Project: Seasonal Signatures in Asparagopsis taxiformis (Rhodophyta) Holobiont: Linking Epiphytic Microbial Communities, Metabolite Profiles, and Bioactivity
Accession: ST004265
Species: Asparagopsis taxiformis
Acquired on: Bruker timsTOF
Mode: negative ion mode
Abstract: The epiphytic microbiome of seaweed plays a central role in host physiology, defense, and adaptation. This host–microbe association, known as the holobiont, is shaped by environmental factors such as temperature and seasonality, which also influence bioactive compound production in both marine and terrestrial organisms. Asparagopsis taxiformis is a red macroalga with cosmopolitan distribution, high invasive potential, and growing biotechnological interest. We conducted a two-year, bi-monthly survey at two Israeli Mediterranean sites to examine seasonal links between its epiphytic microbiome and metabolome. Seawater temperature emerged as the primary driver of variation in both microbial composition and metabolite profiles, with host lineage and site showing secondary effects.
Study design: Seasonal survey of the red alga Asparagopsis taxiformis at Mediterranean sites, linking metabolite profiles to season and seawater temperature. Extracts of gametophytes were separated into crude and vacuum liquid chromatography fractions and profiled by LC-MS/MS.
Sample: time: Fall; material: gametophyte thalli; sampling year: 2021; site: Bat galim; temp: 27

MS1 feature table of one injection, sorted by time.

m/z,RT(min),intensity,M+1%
620.6057,7.29,4.2e3,-
798.4681,7.29,3.6e3,-
796.4699,7.29,3.6e3,-
622.6037,7.29,3.4e3,-
752.5205,7.29,2.8e3,-
249.1861,7.29,2.5e3,-
754.5187,7.29,2.3e3,-
296.7589,7.29,2.1e3,-
800.4665,7.29,2.0e3,-
624.6016,7.29,2.0e3,-
295.2282,7.33,2.2e3,-
466.9892,7.33,2.2e3,-
400.8680,7.33,1.6e3,-
528.8367,7.33,1.2e3,-
299.2593,7.35,3.3e3,-
606.6435,7.35,1.9e3,-
250.7539,7.35,1.7e3,-
144.9647,7.35,1.6e3,-
688.7676,7.36,1.7e3,-
170.8450,7.38,5.1e3,-
174.8409,7.38,4.7e3,-
614.6108,7.38,1.5e3,-
531.3295,7.40,5.3e3,-
353.2332,7.40,3.7e3,-
216.9344,7.40,2.4e3,-
637.0345,7.40,2.3e3,-
668.9558,7.40,2.1e3,-
384.7942,7.42,3.4e3,-
480.7341,7.42,2.9e3,-
283.2279,7.42,2.6e3,-
478.7363,7.42,2.5e3,-
670.9580,7.42,2.3e3,-
386.7916,7.42,2.2e3,-
541.0987,7.42,2.2e3,-
480.6749,7.44,5.9e3,-
484.6704,7.44,5.8e3,-
656.5412,7.44,5.4e3,-
660.5369,7.44,5.3e3,-
461.1729,7.44,3.9e3,-
459.1744,7.44,3.6e3,-
426.6834,7.44,3.5e3,-
428.6811,7.44,2.4e3,-
424.6849,7.44,2.3e3,-
610.9536,7.44,1.9e3,-
786.4505,7.44,1.7e3,-
482.7318,7.44,1.6e3,-
606.6198,7.44,1.5e3,-
784.4532,7.44,1.4e3,-
432.7394,7.45,4.1e3,-
445.1219,7.45,2.7e3,-
520.6870,7.45,2.5e3,-
478.6769,7.45,1.8e3,-
653.3005,7.47,6.0e3,-
426.7458,7.47,4.6e3,-
650.5707,7.47,3.9e3,-
528.6795,7.47,3.0e3,-
654.5665,7.47,2.9e3,-
648.5718,7.47,2.1e3,-
652.5686,7.49,5.0e3,-
420.6586,7.49,1.9e3,-
469.1223,7.49,1.7e3,-
653.3754,7.49,1.6e3,-
337.2050,7.51,3.0e3,-
338.2416,7.51,1.9e3,-
750.5067,7.51,1.8e3,-
447.1401,7.51,1.8e3,-
418.6606,7.51,1.6e3,-
686.5335,7.51,1.5e3,-
605.0631,7.51,1.5e3,-
634.6030,7.52,5.6e3,-
632.6042,7.52,4.9e3,-
603.7432,7.52,4.5e3,-
607.7399,7.52,4.0e3,-
540.6611,7.52,3.3e3,-
794.4571,7.52,3.3e3,-
796.4562,7.52,3.0e3,-
630.6061,7.52,2.5e3,-
606.9961,7.52,2.3e3,-
636.6010,7.52,2.2e3,-
798.4560,7.52,2.2e3,-
690.5224,7.52,1.4e3,-
692.5207,7.54,4.1e3,-
538.6631,7.54,4.0e3,-
536.6655,7.54,3.5e3,-
494.6735,7.54,3.4e3,-
792.4559,7.54,1.9e3,-
252.7517,7.54,1.5e3,-
690.7834,7.56,4.4e3,-
280.8280,7.56,3.7e3,-
692.7811,7.56,3.3e3,-
688.7845,7.56,3.2e3,-
496.6722,7.56,2.3e3,-
492.6751,7.56,2.2e3,-
278.8298,7.56,2.0e3,-
844.8561,7.56,1.5e3,-
288.7378,7.56,1.3e3,-
798.8679,7.59,2.2e3,-
674.4901,7.59,2.2e3,-
796.8705,7.59,2.1e3,-
282.8257,7.59,2.0e3,-
